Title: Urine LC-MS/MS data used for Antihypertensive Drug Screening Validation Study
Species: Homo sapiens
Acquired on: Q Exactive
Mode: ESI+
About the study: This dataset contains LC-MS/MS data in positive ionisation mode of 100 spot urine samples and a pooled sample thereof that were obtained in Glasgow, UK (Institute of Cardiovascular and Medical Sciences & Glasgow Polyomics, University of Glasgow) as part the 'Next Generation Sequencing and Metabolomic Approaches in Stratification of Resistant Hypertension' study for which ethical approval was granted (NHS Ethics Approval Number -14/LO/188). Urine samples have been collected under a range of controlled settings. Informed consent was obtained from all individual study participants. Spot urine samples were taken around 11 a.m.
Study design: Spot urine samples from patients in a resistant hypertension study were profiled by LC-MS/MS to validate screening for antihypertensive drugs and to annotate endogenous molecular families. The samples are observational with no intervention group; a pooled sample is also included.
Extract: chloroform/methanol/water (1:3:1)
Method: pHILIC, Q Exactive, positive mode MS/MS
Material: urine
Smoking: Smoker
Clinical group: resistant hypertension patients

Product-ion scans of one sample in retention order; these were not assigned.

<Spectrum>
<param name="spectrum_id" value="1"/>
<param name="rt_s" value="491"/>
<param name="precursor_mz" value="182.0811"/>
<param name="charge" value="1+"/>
<mzs>80.0491 108.0444 109.0518 118.0653 122.0601 126.0557 136.0756 164.0696 182.0807</mzs>
<intensities>8 55 19 4 7 19 100 83 69</intensities>
</Spectrum>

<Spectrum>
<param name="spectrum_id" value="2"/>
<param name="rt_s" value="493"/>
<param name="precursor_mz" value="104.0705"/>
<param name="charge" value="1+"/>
<mzs>53.9259 57.0337 58.0656 60.0284 61.0398 72.0812 86.0597 87.0442 87.1043 104.0702</mzs>
<intensities>5 33 73 6 6 100 32 14 29 43</intensities>
</Spectrum>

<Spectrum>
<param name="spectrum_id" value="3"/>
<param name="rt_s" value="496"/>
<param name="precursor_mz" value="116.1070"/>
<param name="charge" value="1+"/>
<mzs>55.0183 70.0650 84.0809 86.0604 98.0601 98.0960 99.1045 116.1066</mzs>
<intensities>3 7 21 3 6 86 61 100</intensities>
</Spectrum>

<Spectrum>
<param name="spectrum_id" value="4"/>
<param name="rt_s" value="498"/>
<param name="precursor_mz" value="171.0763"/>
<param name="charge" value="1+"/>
<mzs>68.0496 81.0448 95.0602 96.0685 97.0758 125.0706 125.1079 171.0753</mzs>
<intensities>3 15 23 85 34 100 13 87</intensities>
</Spectrum>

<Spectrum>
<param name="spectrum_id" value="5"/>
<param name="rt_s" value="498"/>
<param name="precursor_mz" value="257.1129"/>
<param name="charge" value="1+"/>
<mzs>53.0391 54.0342 55.0179 69.0335 80.0493 81.0571 82.0654 85.0287 96.0444 98.0601 108.0444 109.0526 125.0707 126.0782 149.0234 212.0959 240.0877 257.1135</mzs>
<intensities>15 3 4 4 26 4 19 7 5 4 78 6 72 4 9 4 23 100</intensities>
</Spectrum>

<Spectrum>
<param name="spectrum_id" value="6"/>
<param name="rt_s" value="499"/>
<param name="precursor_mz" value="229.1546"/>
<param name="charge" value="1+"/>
<mzs>58.0652 60.0812 68.0496 70.0651 96.0810 114.0554 114.0911 124.0762 142.0866 229.1533</mzs>
<intensities>9 5 3 64 8 4 3 2 28 100</intensities>
</Spectrum>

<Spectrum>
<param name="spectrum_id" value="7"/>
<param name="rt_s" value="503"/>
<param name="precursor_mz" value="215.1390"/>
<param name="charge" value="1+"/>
<mzs>70.0650 72.0810 215.1400</mzs>
<intensities>14 100 15</intensities>
</Spectrum>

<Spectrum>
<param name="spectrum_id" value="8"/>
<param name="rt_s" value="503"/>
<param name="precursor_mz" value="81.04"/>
<mzs>53.9978 54.0343</mzs>
<intensities>26 100</intensities>
</Spectrum>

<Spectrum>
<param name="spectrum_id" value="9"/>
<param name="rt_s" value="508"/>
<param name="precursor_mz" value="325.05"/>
<mzs>62.9294 64.9274 134.0474 149.0211 149.0710 187.8827 189.8820 199.0221 212.8979 278.8125 301.8313 325.0495</mzs>
<intensities>14 9 9 38 100 22 46 3 3 40 19 4</intensities>
</Spectrum>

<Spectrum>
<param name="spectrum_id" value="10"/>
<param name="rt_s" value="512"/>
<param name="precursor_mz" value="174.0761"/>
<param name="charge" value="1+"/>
<mzs>55.0184 68.0497 69.0335 72.0446 82.0655 84.0445 86.0597 87.0442 90.0550 96.0442 97.0283 114.0553 128.0700 132.0652 132.0767 156.0647 156.1020 174.0772</mzs>
<intensities>11 15 4 6 6 7 77 4 5 6 7 100 32 19 5 37 4 5</intensities>
</Spectrum>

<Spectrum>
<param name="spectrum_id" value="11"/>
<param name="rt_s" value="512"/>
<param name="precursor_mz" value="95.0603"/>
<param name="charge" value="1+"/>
<mzs>53.9978 54.0343 68.0497 95.0601</mzs>
<intensities>63 41 28 100</intensities>
</Spectrum>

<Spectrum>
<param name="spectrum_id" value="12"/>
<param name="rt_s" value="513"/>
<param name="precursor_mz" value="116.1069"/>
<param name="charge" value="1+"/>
<mzs>84.0811 98.0962 99.1046 116.1068</mzs>
<intensities>23 82 53 100</intensities>
</Spectrum>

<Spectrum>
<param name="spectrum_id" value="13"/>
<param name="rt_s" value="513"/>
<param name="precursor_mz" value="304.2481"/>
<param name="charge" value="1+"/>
<mzs>53.0024 55.0544 69.0701 83.0854 85.0287 111.1165 127.0384 128.0423 199.1688</mzs>
<intensities>8 17 92 4 5 100 14 17 13</intensities>
</Spectrum>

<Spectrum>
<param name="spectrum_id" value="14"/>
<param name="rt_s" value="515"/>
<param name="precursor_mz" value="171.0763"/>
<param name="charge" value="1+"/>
<mzs>54.0342 68.0497 81.0448 95.0601 96.0684 97.0757 125.0706 125.1075 171.0754</mzs>
<intensities>3 5 5 43 91 17 49 4 100</intensities>
</Spectrum>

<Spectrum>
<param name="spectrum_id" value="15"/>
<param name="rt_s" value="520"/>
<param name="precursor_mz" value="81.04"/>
<mzs>53.9978 54.0343</mzs>
<intensities>21 100</intensities>
</Spectrum>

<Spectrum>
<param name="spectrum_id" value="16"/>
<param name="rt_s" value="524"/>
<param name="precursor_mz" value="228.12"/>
<mzs>86.0711 114.0657 115.0624 115.0696</mzs>
<intensities>4 100 13 80</intensities>
</Spectrum>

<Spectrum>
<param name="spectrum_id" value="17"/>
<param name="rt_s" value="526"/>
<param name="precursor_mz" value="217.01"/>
<mzs>62.9295 72.0806 112.0499 122.9618 123.9820 166.0042 175.9880 193.9984</mzs>
<intensities>43 4 4 13 6 3 3 100</intensities>
</Spectrum>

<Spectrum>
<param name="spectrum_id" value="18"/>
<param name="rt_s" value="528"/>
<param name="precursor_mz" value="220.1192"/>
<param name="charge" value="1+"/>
<mzs>94.0398 110.0597 111.0631 119.0351 121.0511 135.0663 136.0620 137.0458 148.0614 160.0621 176.0919 185.0814 187.8827 196.8825 202.1095 220.1184</mzs>
<intensities>2 2 2 14 4 3 16 4 47 15 4 2 4 2 5 100</intensities>
</Spectrum>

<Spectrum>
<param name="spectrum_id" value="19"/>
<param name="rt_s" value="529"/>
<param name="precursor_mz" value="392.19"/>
<mzs>114.0668 124.0511 166.0726 167.0555</mzs>
<intensities>100 13 97 25</intensities>
</Spectrum>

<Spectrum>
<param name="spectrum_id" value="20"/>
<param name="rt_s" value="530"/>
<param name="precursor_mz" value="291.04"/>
<mzs>64.9275 71.0606 111.9644 112.0500 124.9594 125.9801 153.9743 177.9866 195.9971 219.0137 291.0439</mzs>
<intensities>52 3 3 6 17 11 5 5 100 16 57</intensities>
</Spectrum>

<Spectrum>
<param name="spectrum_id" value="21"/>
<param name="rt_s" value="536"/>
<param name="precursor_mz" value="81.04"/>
<mzs>53.9977 54.0342</mzs>
<intensities>36 100</intensities>
</Spectrum>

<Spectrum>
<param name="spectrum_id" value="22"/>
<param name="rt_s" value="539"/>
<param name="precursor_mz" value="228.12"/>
<mzs>86.0712 114.0657 115.0624 115.0695</mzs>
<intensities>4 100 18 77</intensities>
</Spectrum>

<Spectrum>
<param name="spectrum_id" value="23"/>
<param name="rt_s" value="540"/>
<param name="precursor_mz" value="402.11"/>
<mzs>62.9294 112.0499 114.0667 122.9617 123.9819 193.9980 217.0139 289.0476</mzs>
<intensities>38 4 100 16 5 81 9 94</intensities>
</Spectrum>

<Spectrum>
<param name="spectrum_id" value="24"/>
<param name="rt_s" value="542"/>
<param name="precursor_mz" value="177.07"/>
<mzs>112.0398 131.0690 136.0483 149.0713 177.0663</mzs>
<intensities>11 3 100 4 56</intensities>
</Spectrum>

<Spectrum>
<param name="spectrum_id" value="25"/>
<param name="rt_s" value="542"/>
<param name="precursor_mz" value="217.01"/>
<mzs>62.9292 112.0509 122.9615 123.9818 175.9871 193.9983 217.0139</mzs>
<intensities>47 5 15 7 3 100 20</intensities>
</Spectrum>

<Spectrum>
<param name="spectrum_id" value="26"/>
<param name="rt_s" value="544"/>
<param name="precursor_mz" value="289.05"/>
<mzs>62.9295 112.0501 113.0592 114.0658 122.9617 123.9822 166.0040 175.9878 193.9982 217.0138 289.0479</mzs>
<intensities>49 5 11 23 17 8 3 3 100 11 58</intensities>
</Spectrum>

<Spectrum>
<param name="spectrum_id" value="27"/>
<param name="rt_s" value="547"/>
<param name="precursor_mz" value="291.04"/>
<mzs>64.9275 111.9645 112.0511 124.9592 125.9803 154.0469 195.9969 219.0135 291.0434</mzs>
<intensities>44 3 5 15 6 10 100 13 54</intensities>
</Spectrum>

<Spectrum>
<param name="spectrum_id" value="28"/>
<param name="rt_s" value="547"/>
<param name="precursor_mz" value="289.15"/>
<mzs>62.9291 112.0499 113.0592 114.0659 122.9618 123.9820 151.9771 175.9879 193.9983 217.0136</mzs>
<intensities>51 4 10 95 19 9 4 5 100 13</intensities>
</Spectrum>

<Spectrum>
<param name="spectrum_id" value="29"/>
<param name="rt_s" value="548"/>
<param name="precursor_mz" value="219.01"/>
<mzs>64.9275 84.0445 112.0499 124.9593 125.9804 130.0502 177.9866 195.9971 219.0136</mzs>
<intensities>44 8 4 12 7 4 4 100 17</intensities>
</Spectrum>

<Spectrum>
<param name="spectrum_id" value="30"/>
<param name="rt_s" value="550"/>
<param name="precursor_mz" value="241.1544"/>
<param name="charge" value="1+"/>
<mzs>58.0653 70.0651 84.0804 98.0961 128.1072 144.1013 196.0964 241.1533</mzs>
<intensities>31 6 14 2 3 1 4 100</intensities>
</Spectrum>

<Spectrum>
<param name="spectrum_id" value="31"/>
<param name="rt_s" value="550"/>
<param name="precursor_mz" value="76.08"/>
<mzs>58.0655 59.0731</mzs>
<intensities>100 60</intensities>
</Spectrum>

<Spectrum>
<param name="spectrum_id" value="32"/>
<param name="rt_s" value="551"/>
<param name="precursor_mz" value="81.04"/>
<mzs>53.9978 54.0343</mzs>
<intensities>36 100</intensities>
</Spectrum>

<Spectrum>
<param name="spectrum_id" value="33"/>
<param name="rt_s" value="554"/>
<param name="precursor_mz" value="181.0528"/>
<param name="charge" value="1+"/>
<mzs>53.0389 65.0387 69.0336 71.0492 73.0105 81.0336 82.0413 85.0107 87.0265 99.0438 103.0208 115.0215 133.0320 145.0310 163.0420 181.0525</mzs>
<intensities>7 8 100 3 3 12 10 3 13 18 9 10 3 18 19 9</intensities>
</Spectrum>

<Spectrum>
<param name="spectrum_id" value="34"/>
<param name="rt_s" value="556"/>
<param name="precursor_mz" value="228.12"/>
<mzs>86.0710 114.0657 115.0624 115.0694</mzs>
<intensities>3 100 15 77</intensities>
</Spectrum>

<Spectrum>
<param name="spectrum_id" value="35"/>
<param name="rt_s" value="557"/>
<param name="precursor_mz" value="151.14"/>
<mzs>58.0655 59.0731 76.0759</mzs>
<intensities>30 26 100</intensities>
</Spectrum>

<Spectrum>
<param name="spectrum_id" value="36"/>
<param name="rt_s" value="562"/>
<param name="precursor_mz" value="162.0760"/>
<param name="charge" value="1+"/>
<mzs>55.0180 55.0543 62.0601 70.0288 70.0649 73.0283 76.0395 84.0444 84.0811 91.0543 98.0602 101.0232 102.0548 116.1067 118.0656 126.0554 144.0652 162.0767</mzs>
<intensities>17 7 11 12 9 8 9 25 39 8 34 14 19 17 15 100 48 7</intensities>
</Spectrum>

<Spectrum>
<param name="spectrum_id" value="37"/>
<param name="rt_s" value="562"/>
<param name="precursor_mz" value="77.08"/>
<mzs>59.0689 60.0767 77.0789</mzs>
<intensities>100 64 33</intensities>
</Spectrum>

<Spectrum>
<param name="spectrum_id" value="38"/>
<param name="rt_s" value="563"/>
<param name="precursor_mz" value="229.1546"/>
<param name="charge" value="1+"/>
<mzs>58.0653 59.0731 60.0812 68.0497 70.0651 96.0810 114.0555 114.0914 124.0750 142.0867 229.1534</mzs>
<intensities>10 2 5 2 66 7 4 4 2 27 100</intensities>
</Spectrum>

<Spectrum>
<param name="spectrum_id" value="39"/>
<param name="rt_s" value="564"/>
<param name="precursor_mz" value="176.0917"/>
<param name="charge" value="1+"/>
<mzs>55.0183 56.0498 62.0601 70.0288 70.0650 71.0492 84.0803 86.0597 87.0442 88.0385 98.0601 112.0760 116.0709 130.0870 134.0802 140.0711 158.0815 176.0920</mzs>
<intensities>14 8 4 16 13 5 4 13 13 4 39 23 37 30 3 100 50 7</intensities>
</Spectrum>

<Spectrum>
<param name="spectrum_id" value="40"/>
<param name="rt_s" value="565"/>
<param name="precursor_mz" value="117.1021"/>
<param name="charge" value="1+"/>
<mzs>58.0655 59.0731 74.0963 76.0759</mzs>
<intensities>92 57 3 100</intensities>
</Spectrum>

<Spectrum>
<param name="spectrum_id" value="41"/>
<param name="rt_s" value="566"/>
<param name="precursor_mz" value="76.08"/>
<mzs>58.0655 59.0730</mzs>
<intensities>100 61</intensities>
</Spectrum>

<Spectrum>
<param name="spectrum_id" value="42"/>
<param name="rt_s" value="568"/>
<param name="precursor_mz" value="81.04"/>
<mzs>53.9978 54.0343</mzs>
<intensities>24 100</intensities>
</Spectrum>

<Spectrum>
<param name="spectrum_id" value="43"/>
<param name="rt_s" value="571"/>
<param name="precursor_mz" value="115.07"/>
<mzs>70.0649 97.0756 115.0694</mzs>
<intensities>100 6 12</intensities>
</Spectrum>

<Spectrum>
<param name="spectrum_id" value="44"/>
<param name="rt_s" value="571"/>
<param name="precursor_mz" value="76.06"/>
<mzs>58.0655 59.0730</mzs>
<intensities>100 61</intensities>
</Spectrum>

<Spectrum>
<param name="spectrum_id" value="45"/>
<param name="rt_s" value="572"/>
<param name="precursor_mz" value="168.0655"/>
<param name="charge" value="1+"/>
<mzs>68.0496 73.0282 89.0595 94.0649 95.0601 96.0445 122.0601 123.0677 124.0395 126.0769 140.0712 150.0549 150.0776 151.0959 168.0659</mzs>
<intensities>2 7 5 6 8 45 11 6 5 9 4 6 2 2 100</intensities>
</Spectrum>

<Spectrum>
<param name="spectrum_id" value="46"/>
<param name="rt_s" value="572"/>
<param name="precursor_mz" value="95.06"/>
<mzs>53.9978 54.0343 68.0496 95.0601</mzs>
<intensities>100 57 12 65</intensities>
</Spectrum>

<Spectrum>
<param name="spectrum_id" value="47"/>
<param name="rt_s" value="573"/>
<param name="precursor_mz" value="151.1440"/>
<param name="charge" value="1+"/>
<mzs>58.0656 59.0731 76.0759</mzs>
<intensities>28 26 100</intensities>
</Spectrum>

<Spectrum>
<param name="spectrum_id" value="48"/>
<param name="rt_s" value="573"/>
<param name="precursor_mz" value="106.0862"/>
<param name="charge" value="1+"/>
<mzs>58.0655 88.0753 89.0835 106.0858</mzs>
<intensities>100 7 10 52</intensities>
</Spectrum>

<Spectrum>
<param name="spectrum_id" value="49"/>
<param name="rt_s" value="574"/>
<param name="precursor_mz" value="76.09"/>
<mzs>58.0655 59.0730</mzs>
<intensities>100 59</intensities>
</Spectrum>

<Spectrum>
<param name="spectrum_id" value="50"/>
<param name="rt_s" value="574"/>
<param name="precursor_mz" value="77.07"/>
<mzs>59.0688 60.0766</mzs>
<intensities>100 67</intensities>
</Spectrum>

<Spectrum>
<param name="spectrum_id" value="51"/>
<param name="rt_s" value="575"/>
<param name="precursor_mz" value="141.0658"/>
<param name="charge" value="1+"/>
<mzs>54.0342 68.0497 81.0447 95.0601 97.0475 123.0547 141.0649</mzs>
<intensities>3 7 100 45 3 94 23</intensities>
</Spectrum>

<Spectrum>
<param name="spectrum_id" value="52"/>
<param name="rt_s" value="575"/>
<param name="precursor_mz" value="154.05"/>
<mzs>53.0389 58.0652 59.0730 73.0888 80.0492 92.0496 108.0442 109.0525 110.0608 126.0554 136.0395 137.0457 154.0522</mzs>
<intensities>3 41 3 5 6 5 7 13 1 14 4 2 100</intensities>
</Spectrum>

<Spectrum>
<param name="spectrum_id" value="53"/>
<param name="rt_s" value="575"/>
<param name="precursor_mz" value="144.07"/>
<mzs>58.0655 70.0649 84.0809 98.0960</mzs>
<intensities>7 13 10 100</intensities>
</Spectrum>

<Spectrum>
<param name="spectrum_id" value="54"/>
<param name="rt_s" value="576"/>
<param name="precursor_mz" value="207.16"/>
<mzs>58.0653 59.0732 76.0755 89.0596 132.1012</mzs>
<intensities>28 19 3 3 100</intensities>
</Spectrum>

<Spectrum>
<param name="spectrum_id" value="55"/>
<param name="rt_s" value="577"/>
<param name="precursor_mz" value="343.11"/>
<mzs>53.0389 104.0491 132.0450 150.0549</mzs>
<intensities>3 18 100 12</intensities>
</Spectrum>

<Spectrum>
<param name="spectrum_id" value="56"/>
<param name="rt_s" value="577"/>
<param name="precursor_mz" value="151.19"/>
<mzs>58.0656 59.0731 76.0759</mzs>
<intensities>27 23 100</intensities>
</Spectrum>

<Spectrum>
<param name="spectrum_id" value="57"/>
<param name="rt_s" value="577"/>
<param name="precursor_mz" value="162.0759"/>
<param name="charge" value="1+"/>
<mzs>55.0183 55.0547 62.0602 70.0289 70.0649 73.0282 98.0601 101.0232 116.0709 116.1066 126.0552 144.0650</mzs>
<intensities>18 6 10 10 3 5 29 11 6 6 100 47</intensities>
</Spectrum>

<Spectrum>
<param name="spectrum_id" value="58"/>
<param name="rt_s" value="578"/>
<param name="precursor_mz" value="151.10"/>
<mzs>58.0655 59.0731 76.0759</mzs>
<intensities>29 24 100</intensities>
</Spectrum>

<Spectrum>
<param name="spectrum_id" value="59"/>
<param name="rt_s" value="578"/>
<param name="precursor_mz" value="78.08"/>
<mzs>58.0656 59.0731 60.0655 60.0722 61.0732 61.0796 78.0800</mzs>
<intensities>100 58 6 18 4 10 27</intensities>
</Spectrum>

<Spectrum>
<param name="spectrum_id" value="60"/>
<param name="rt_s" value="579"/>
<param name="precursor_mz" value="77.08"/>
<mzs>59.0688 60.0704 60.0766 77.0788</mzs>
<intensities>100 8 66 30</intensities>
</Spectrum>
